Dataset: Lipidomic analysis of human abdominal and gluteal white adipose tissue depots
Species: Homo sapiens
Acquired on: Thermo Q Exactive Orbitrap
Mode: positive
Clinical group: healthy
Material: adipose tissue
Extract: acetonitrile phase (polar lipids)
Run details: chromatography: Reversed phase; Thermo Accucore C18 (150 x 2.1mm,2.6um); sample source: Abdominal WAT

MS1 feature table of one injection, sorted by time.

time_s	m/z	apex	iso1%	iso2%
249	772.476	3.3e5	-	-
249	765.374	3.1e5	-	-
249	298.347	3.0e5	-	-
249	711.507	1.9e5	67	-
249	351.100	1.2e5	-	-
249	355.369	8.6e4	-	-
249	391.830	7.4e4	-	-
252	391.343	2.8e5	-	-
252	689.494	2.2e5	84	-
252	440.315	1.8e5	-	-
252	302.145	7.6e4	-	-
255	667.480	3.1e5	78	-
255	518.370	2.3e5	-	-
255	523.326	1.7e5	-	-
255	546.401	1.5e5	-	-
255	400.380	1.4e5	-	-
255	499.080	4.7e4	-	-
257	645.468	3.5e5	63	-
257	582.404	6.6e4	-	-
257	370.369	5.7e4	-	-
257	308.280	5.1e4	-	-
257	442.792	4.6e4	-	-
260	376.319	5.8e5	-	-
260	326.306	5.4e5	-	-
260	354.337	4.6e5	-	-
260	371.102	4.1e5	-	-
260	336.327	2.8e5	-	-
260	385.380	2.0e5	-	-
260	270.316	1.1e5	-	-
260	441.888	8.1e4	-	-
260	427.266	4.8e4	-	-
263	623.454	4.1e5	70	-
263	392.265	2.7e5	-	-
263	448.293	9.8e4	-	-
263	470.351	5.4e4	-	-
263	618.350	5.0e4	-	-
265	802.523	4.6e5	-	-
265	601.441	4.4e5	66	-
265	427.390	1.9e5	-	-
265	830.555	9.4e4	-	-
